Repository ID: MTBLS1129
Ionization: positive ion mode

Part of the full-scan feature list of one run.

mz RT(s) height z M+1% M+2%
231.904 88 5.7e3 - - -
308.045 88 4.1e3 - - -
322.053 88 3.2e3 - - -
229.152 88 4.7e3 - - -
353.040 88 3.6e3 - - -
159.027 89 6.2e3 - - -
167.548 89 3.3e3 - - -
279.910 89 3.3e3 - - -
137.970 90 3.2e3 - - -
112.005 90 4.6e3 - - -
126.989 91 3.9e3 - - -
279.907 91 3.3e3 - - -
140.999 91 2.1e4 - - -
77.038 91 1.7e4 - - -
198.939 91 1.6e4 - - -
88.022 91 1.2e4 - - -
100.111 91 1.0e4 - - -
231.909 91 1.0e4 - - -
188.916 91 9.3e3 - - -
220.872 91 9.0e3 - - -
280.095 91 6.6e3 - - -
368.845 91 6.0e3 - - -
101.949 91 4.6e3 - - -
428.000 91 4.2e3 - - -
216.951 91 3.9e3 - - -
132.902 91 3.4e3 - - -
146.029 91 3.3e3 - - -
165.980 91 3.1e3 - - -
222.902 91 3.1e3 - - -
302.077 91 3.1e3 - - -
257.975 92 6.9e3 - - -
129.978 92 4.2e3 - - -
220.166 92 3.6e3 - - -
255.945 92 8.9e3 - - -
255.010 92 3.3e3 - - -
218.151 92 1.2e4 - - -
255.942 93 7.4e3 - - -
185.114 93 6.0e3 - - -
195.960 93 4.6e3 - - -
236.999 94 3.9e3 - - -
357.076 94 3.6e3 - - -
218.974 97 4.3e3 - - -
279.910 97 3.5e3 - - -
274.965 98 3.5e3 - - -
255.010 98 3.3e3 - - -
257.975 98 6.1e3 - - -
231.907 99 5.2e3 - - -
218.974 99 4.1e3 - - -
126.991 99 4.0e3 - - -
239.966 99 3.5e3 - - -
231.904 100 4.9e3 - - -
255.945 101 7.3e3 - - -
128.019 102 2.2e4 - - -
218.977 103 4.0e3 - - -
187.055 103 5.9e3 - - -
162.006 103 5.0e3 - - -
185.559 103 3.9e3 - - -
289.927 103 3.7e3 - - -
290.944 103 8.5e3 - - -
195.963 103 4.9e3 - - -
273.953 104 1.2e4 - - -
118.122 104 9.7e3 - - -
203.034 104 9.3e3 - - -
257.975 104 7.2e3 1 25 -
220.023 105 7.6e3 - - -
130.015 105 4.1e3 - - -
325.919 105 3.1e3 - - -
231.907 105 4.9e3 - - -
255.010 105 3.3e3 - - -
307.907 105 3.2e3 - - -
160.986 106 1.5e4 - - -
291.047 106 6.2e3 - - -
275.073 106 7.8e3 - - -
293.071 106 5.6e3 1 15 -
145.000 106 3.8e3 - - -
134.116 106 1.3e4 - - -
137.045 106 9.1e3 - - -
123.053 106 8.9e3 - - -
236.995 106 4.1e3 - - -
241.976 106 3.3e3 - - -
79.018 107 7.7e3 - - -
444.278 108 3.4e3 - - -
410.169 109 3.2e3 - - -
185.023 109 6.9e3 - - -
272.933 109 5.6e3 - - -
274.965 110 4.0e3 - - -
126.989 110 4.4e3 - - -
239.962 110 3.8e3 - - -
185.558 110 3.1e3 - - -
307.905 110 3.1e3 - - -
255.945 110 9.1e3 - - -
176.553 110 4.3e3 - - -
192.066 110 3.9e3 - - -
202.013 111 4.6e3 - - -
169.044 111 3.7e3 - - -
239.966 111 4.0e3 - - -
351.166 111 3.1e3 - - -
247.163 112 4.4e3 - - -
346.032 112 1.5e4 2 24 -
355.038 112 1.2e4 - - -
542.067 112 1.0e4 1 23 -
327.059 112 9.7e3 2 24 -
136.061 112 9.5e3 - - -
167.011 112 9.2e3 - - -
112.050 112 9.2e3 - - -
653.110 112 5.3e3 - - -
320.655 112 4.7e3 2 52 -
236.999 112 4.4e3 - - -
338.047 112 4.2e3 2 25 -
388.009 112 4.0e3 - - -
630.085 112 3.5e3 1 32 -
255.006 112 3.3e3 - - -
124.086 113 4.5e3 - - -
153.040 113 2.1e4 - - -
354.030 113 8.7e3 2 26 -
669.106 113 6.1e3 - - -
556.001 113 4.0e3 - - -
479.584 113 4.3e3 - - -
479.578 114 4.0e3 2 43 -
544.340 114 3.9e3 1 42 -
272.676 114 3.3e3 - - -
352.001 114 4.0e3 - - -
93.068 114 1.9e4 1 10 -
267.029 114 1.8e4 - - -
302.001 114 1.4e4 - - -
234.059 114 1.3e4 1 22 -
188.065 114 1.2e4 - - -
370.113 114 1.1e4 - - -
534.186 114 1.1e4 1 31 -
391.089 114 9.6e3 1 19 -
453.065 114 9.2e3 1 21 -
117.057 114 8.3e3 - - -
251.045 114 7.9e3 - - -
388.085 114 7.1e3 2 46 -
286.574 114 6.8e3 - - -
245.058 114 6.3e3 - - -
573.135 114 5.7e3 - - -
556.167 114 4.1e3 2 46 -
564.151 114 4.0e3 1 47 -
470.625 114 3.4e3 - - -
131.049 114 2.0e4 - - -
77.038 114 1.8e4 1 6 -
204.033 114 1.6e4 1 9 -
333.989 114 1.3e4 - - -
263.071 114 8.0e3 1 14 -
467.081 114 5.2e3 1 28 -
210.049 114 4.5e3 - - -
654.097 114 4.2e3 1 28 -
107.048 114 4.2e3 - - -
105.067 114 4.0e3 - - -
222.043 114 3.8e3 - - -
518.213 114 3.7e3 1 31 -
266.010 114 3.6e3 - - -
385.084 114 3.1e3 - - -
246.206 115 1.7e4 - - -
247.128 115 5.9e3 - - -
153.039 115 2.0e4 - - -
307.064 115 1.8e4 1 12 -
285.083 115 5.7e3 - - -
306.052 116 4.4e3 - - -
236.995 116 3.9e3 - - -
298.116 116 2.0e4 - - -
367.148 116 1.2e4 1 18 -
385.341 116 3.8e3 - - -
309.506 117 3.4e3 - - -
216.194 117 1.2e4 - - -
593.299 117 8.5e3 - - -
240.102 117 7.4e3 - - -
203.033 117 5.4e3 - - -
220.023 117 4.0e3 - - -
250.093 118 1.2e4 1 14 -
298.043 118 5.9e3 - - -
152.056 118 1.6e4 - - -
263.593 118 1.4e4 - - -
342.166 118 7.2e3 - - -
306.541 118 4.8e3 - - -
264.098 118 3.3e3 - - -
321.058 119 1.2e4 1 14 -
310.126 119 9.8e3 1 18 -
574.125 119 7.4e3 1 20 -
328.137 119 4.9e3 - - -
147.036 119 3.2e3 - - -
282.119 119 1.4e4 - - -
137.044 119 1.0e4 - - -
79.018 119 5.2e3 - - -
231.904 119 5.0e3 - - -
274.965 120 3.1e3 - - -
255.942 120 1.0e4 - - -
236.999 120 4.2e3 - - -
145.000 120 3.3e3 - - -
218.148 121 6.8e3 - - -
364.877 121 3.5e3 - - -
381.698 121 3.2e3 - - -
198.940 121 1.9e4 - - -
188.919 121 1.2e4 - - -
318.878 121 1.2e4 - - -
77.038 121 9.8e3 - - -
151.034 121 8.9e3 - - -
231.907 121 8.8e3 - - -
100.110 121 8.1e3 - - -
